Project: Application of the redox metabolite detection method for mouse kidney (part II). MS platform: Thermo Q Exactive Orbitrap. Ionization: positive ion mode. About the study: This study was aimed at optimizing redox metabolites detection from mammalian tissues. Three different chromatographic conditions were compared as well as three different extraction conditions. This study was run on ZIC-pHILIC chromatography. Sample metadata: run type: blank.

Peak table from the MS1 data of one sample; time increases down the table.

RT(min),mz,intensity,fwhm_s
17.56,220.178,3.7e4,21
17.56,151.975,3.7e4,45
17.56,444.332,3.6e4,13
17.56,128.082,3.4e4,40
17.56,175.119,3.3e4,10
17.56,208.154,3.2e4,33
17.56,272.258,3.1e4,25
17.56,431.891,3.1e4,48
17.56,129.127,2.8e4,15
17.56,246.206,2.7e4,15
17.58,115.964,1.3e5,124
17.58,117.960,6.5e4,93
17.58,210.930,5.1e4,91
17.58,437.925,5.0e4,55
17.58,337.940,4.0e4,15
17.58,116.053,3.6e4,18
17.58,250.201,3.6e4,12
17.58,516.858,3.5e4,18
17.58,100.039,2.9e4,25
17.58,196.118,2.8e4,15
17.61,346.982,3.3e5,276
17.61,186.953,8.5e4,67
17.61,188.948,3.7e4,37
17.61,350.326,3.6e4,31
17.61,250.165,3.5e4,24
17.63,180.982,1.0e5,76
17.63,277.957,9.6e4,276
17.63,154.986,4.1e4,34
17.63,198.950,2.9e4,15
17.68,236.149,3.7e4,28
17.68,203.143,3.0e4,12
17.68,278.941,2.9e4,31
17.68,394.351,2.8e4,16
17.71,139.039,4.3e4,133
17.71,198.112,4.1e4,175
17.71,415.916,3.5e4,45
17.71,313.942,3.5e4,24
17.71,275.944,3.3e4,15
17.73,237.185,3.4e4,15
17.73,169.986,3.3e4,28
17.73,196.105,2.5e4,18
17.76,164.971,1.3e5,57
17.76,166.966,5.4e4,72
17.76,832.240,4.3e4,39
17.76,87.044,4.3e4,30
17.76,270.279,3.4e4,9
17.76,477.199,3.4e4,10
17.78,324.217,3.0e4,16
17.78,267.172,2.6e4,10
17.81,186.113,3.3e4,9
17.81,140.126,3.2e4,25
17.83,194.997,7.8e4,85
17.83,139.018,7.2e4,66
17.83,230.916,6.5e4,88
17.83,455.911,3.3e4,12
17.83,122.096,3.1e4,12
17.83,136.076,3.1e4,16
17.83,175.119,2.6e4,18
17.86,178.986,2.5e5,94
17.86,202.964,5.4e4,72
17.86,332.279,3.4e4,43
17.86,385.061,3.4e4,28
17.86,83.086,3.4e4,27
17.86,241.216,3.0e4,49
17.86,256.175,2.9e4,10
17.88,200.968,1.2e5,82
17.88,227.164,4.6e4,96
17.88,250.165,4.0e4,28
17.88,306.300,3.3e4,96
17.88,284.295,3.1e4,18
17.91,91.054,4.7e4,139
17.93,98.984,1.2e5,27
17.93,259.190,3.3e4,25
17.93,144.175,3.0e4,16
17.96,379.875,3.6e4,37
17.96,474.829,3.3e4,28
17.96,488.358,3.2e4,18
17.96,222.112,3.1e4,16
17.96,148.025,2.8e4,31
17.98,251.070,3.6e4,28
17.98,375.925,3.4e4,22
17.98,213.148,3.4e4,31
18.01,152.017,3.8e4,81
18.01,259.917,3.0e4,24
18.01,417.377,2.6e4,15
18.03,128.082,4.1e4,57
18.03,195.174,3.1e4,9
18.03,193.134,2.5e4,18
18.06,355.875,3.9e4,64
18.06,173.137,3.6e4,16
18.06,255.232,3.2e4,21
18.06,516.858,3.2e4,42
18.08,246.170,3.5e4,22
18.08,343.212,3.3e4,12
18.08,224.881,2.8e4,18
18.08,415.211,2.5e4,18
18.11,348.979,4.1e4,159
18.11,334.911,3.4e4,19
18.11,122.096,3.3e4,9
18.13,367.911,4.8e4,105
